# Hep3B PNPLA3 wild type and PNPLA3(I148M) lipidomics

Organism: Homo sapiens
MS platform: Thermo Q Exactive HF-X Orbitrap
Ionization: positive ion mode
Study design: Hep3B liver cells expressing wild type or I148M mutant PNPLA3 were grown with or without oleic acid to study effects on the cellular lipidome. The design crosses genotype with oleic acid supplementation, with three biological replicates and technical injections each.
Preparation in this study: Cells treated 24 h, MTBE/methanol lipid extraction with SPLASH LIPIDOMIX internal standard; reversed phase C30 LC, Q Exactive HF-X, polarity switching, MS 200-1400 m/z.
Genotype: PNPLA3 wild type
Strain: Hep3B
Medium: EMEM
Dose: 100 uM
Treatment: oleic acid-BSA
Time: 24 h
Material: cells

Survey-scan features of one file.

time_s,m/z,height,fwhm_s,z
1161,285.242,6.8e5,10,-
1161,916.795,5.8e5,4,-
1162,856.739,5.1e6,15,-
1162,950.780,3.9e6,8,1
1162,900.765,3.2e6,8,1
1162,1497.050,2.2e6,13,1
1162,507.441,1.2e6,8,-
1162,801.637,9.1e5,8,-
1162,886.788,8.0e5,17,-
1162,887.790,7.8e5,5,-
1162,1671.441,7.5e5,6,1
1162,204.098,6.5e5,45,-
1162,739.703,6.4e5,7,-
1162,424.363,6.0e5,23,-
1163,915.684,4.5e6,8,1
1163,785.662,4.0e6,7,1
1163,811.678,3.8e6,14,1
1163,535.472,1.7e6,10,1
1163,936.794,1.6e6,11,-
1163,836.732,1.3e6,8,1
1163,747.663,9.2e5,19,-
1163,986.885,8.5e5,34,-
1163,527.435,7.3e5,25,-
1163,509.456,7.2e5,6,-
1163,508.444,7.2e5,5,-
1163,481.425,7.0e5,5,-
1163,787.604,6.7e5,14,-
1163,1415.992,6.3e5,5,-
1164,1459.035,2.6e6,11,1
1164,313.321,1.9e6,164,-
1164,937.780,1.9e6,4,1
1164,1721.459,1.5e6,6,1
1164,571.470,9.4e5,6,-
1164,546.459,8.1e5,7,-
1164,1695.444,7.7e5,5,1
1164,1608.419,5.9e5,5,-
1165,754.692,7.4e6,5,1
1165,873.694,2.8e6,5,1
1165,809.734,2.6e6,9,-
1165,1747.477,1.6e6,6,1
1165,649.519,1.6e6,6,1
1165,1823.508,1.4e6,4,1
1165,889.667,1.2e6,4,1
1165,719.649,1.2e6,76,-
1165,1772.476,1.1e6,4,1
1165,1797.491,1.0e6,5,1
1165,805.783,1.0e6,5,-
1165,928.992,9.2e5,8,-
1165,1727.418,8.3e5,7,-
1165,1711.469,7.5e5,7,-
1165,1753.436,7.5e5,5,-
1165,408.368,6.6e5,50,-
1165,230.194,6.1e5,5,-
1165,1677.400,6.0e5,6,-
1165,230.439,5.8e5,4,-
1165,495.441,5.8e5,6,-
1166,976.794,4.9e6,7,1
1166,778.765,2.1e6,4,-
1166,962.815,2.0e6,8,1
1166,911.774,1.8e6,19,1
1166,921.665,1.6e6,4,-
1166,921.881,1.5e6,5,-
1166,704.630,1.4e6,140,-
1166,804.780,1.2e6,7,-
1166,1684.446,1.1e6,5,-
1166,621.488,1.0e6,6,-
1166,912.656,8.0e5,8,-
1166,1032.893,7.6e5,4,-
1166,1006.866,6.1e5,16,-
1166,681.617,6.0e5,11,-
1166,561.487,1.3e6,11,1
1166,961.797,8.4e5,7,-
1166,904.746,5.9e5,7,-
1166,524.476,5.7e5,10,-
1167,1022.817,1.7e6,4,1
1168,796.739,4.5e6,4,1
1168,964.909,1.2e6,47,-
1168,913.725,8.1e5,16,1
1168,916.793,7.5e5,8,-
1169,951.741,4.7e6,6,1
1169,996.801,3.5e6,4,1
1169,888.763,2.4e6,10,1
1169,967.714,2.3e6,6,1
1169,533.456,8.2e5,11,-
1169,760.692,6.4e5,8,-
1169,279.232,5.7e5,4,-
1170,745.657,6.0e6,188,1
1170,1565.413,2.4e6,5,1
1170,969.836,2.1e6,15,-
1170,1002.811,1.4e6,8,1
1170,887.709,1.1e6,5,1
1170,682.614,1.0e6,4,-
1170,1548.390,8.7e5,5,1
1170,914.778,7.5e5,10,1
1170,770.719,6.6e5,7,-
1170,1486.055,6.1e5,9,-
1171,837.694,4.7e6,10,1
1171,369.351,3.2e6,10,1
1171,863.710,2.0e6,8,1
1171,516.514,1.5e6,5,1
1171,882.810,1.5e6,8,1
1171,853.667,1.4e6,10,1
1171,1403.997,1.1e6,6,1
1171,246.243,8.1e5,21,-
1171,409.383,6.3e5,6,-
1171,211.133,6.1e5,7,-
1172,970.785,2.2e6,5,1
1172,951.883,1.8e6,4,1
1172,862.748,1.7e6,17,1
1172,977.755,1.7e6,6,1
1172,1395.006,1.6e6,11,1
1172,864.761,9.7e5,5,-
1172,993.730,8.6e5,5,-
1173,1421.020,6.4e6,11,1
1173,968.916,2.1e6,4,1
1173,1005.855,7.0e5,18,-
1173,838.746,5.7e5,4,-
1174,383.330,1.7e6,4,-
1174,955.758,1.4e6,4,-
1174,891.683,5.7e6,6,1
1174,1430.009,2.8e6,9,1
1174,1451.989,1.4e6,9,-
1174,1267.160,1.3e6,4,-
1174,1250.134,1.2e6,5,1
1174,512.301,7.7e5,74,-
1174,971.731,6.4e5,4,-
1175,926.782,6.0e6,6,1
1175,985.880,3.0e6,130,-
1175,571.472,2.1e6,4,1
1175,1723.476,1.8e6,4,1
1175,970.840,1.5e6,16,-
1175,854.731,1.2e6,7,-
1175,1479.012,1.1e6,5,-
1175,878.316,1.1e6,4,-
1175,282.279,9.7e5,208,-
1175,1001.823,9.2e5,8,-
1175,1754.446,9.1e5,4,1
1175,995.849,8.1e5,11,-
1175,226.951,5.8e5,10,-
1176,917.699,5.3e6,7,1
1176,683.608,4.5e6,146,-
1176,1749.492,2.6e6,4,1
1176,912.803,2.0e6,6,1
1176,938.816,2.0e6,5,-
1176,625.519,1.8e6,7,-
1176,879.742,1.5e6,4,1
1176,598.491,1.1e6,4,-
1176,1698.463,1.1e6,4,-
1176,888.968,9.5e5,5,-
1176,863.291,7.8e5,4,-
1176,224.194,6.4e5,4,-
1176,850.745,6.0e5,4,-
1176,224.188,5.9e5,5,-
1177,998.817,7.6e6,5,1
1177,927.740,5.7e6,6,1
1177,1456.025,3.0e6,6,1
1177,978.812,2.2e6,7,1
1177,943.715,2.2e6,6,1
1177,1775.506,1.8e6,4,1
1177,1802.528,1.5e6,4,-
1177,597.487,1.5e6,5,-
1177,352.246,9.5e5,19,-
1178,1648.449,2.0e6,4,-
1178,651.534,1.8e6,4,-
1178,584.472,1.7e6,7,-
1179,841.668,5.8e6,10,1
1179,1699.477,4.5e6,5,1
1179,1673.461,3.8e6,4,1
1179,1751.500,2.4e6,6,-
1179,863.788,2.1e6,5,-
1179,605.542,1.1e6,5,-
1180,205.432,1.4e6,7,-
1180,218.211,1.0e6,6,-
1181,827.657,3.3e6,8,-
1181,813.907,3.3e6,7,-
1181,718.646,2.7e6,124,-
1181,814.899,1.7e6,8,-
1181,302.790,1.6e6,24,-
1181,205.437,1.4e6,12,-
1181,1628.392,5.9e6,8,1
1181,821.650,4.7e6,9,-
1181,815.652,2.8e6,9,1
1182,1545.397,7.4e6,4,1
1182,1602.381,5.0e6,7,1
1182,520.508,3.8e6,4,-
1182,851.754,3.8e6,9,-
1182,1576.367,3.3e6,4,1
1182,1656.421,2.7e6,13,-
1182,803.710,2.4e6,7,-
1182,205.186,2.0e6,10,-
1182,205.181,2.0e6,15,-
1182,211.690,1.7e6,13,-
1182,1644.371,1.6e6,9,1
1183,214.413,4.4e6,9,-
1183,801.313,2.5e6,5,-
1183,828.669,2.1e6,7,-
1183,855.018,2.0e6,13,-
1184,839.594,3.3e6,7,-
1184,854.004,3.2e6,13,-
1184,840.587,2.0e6,13,-
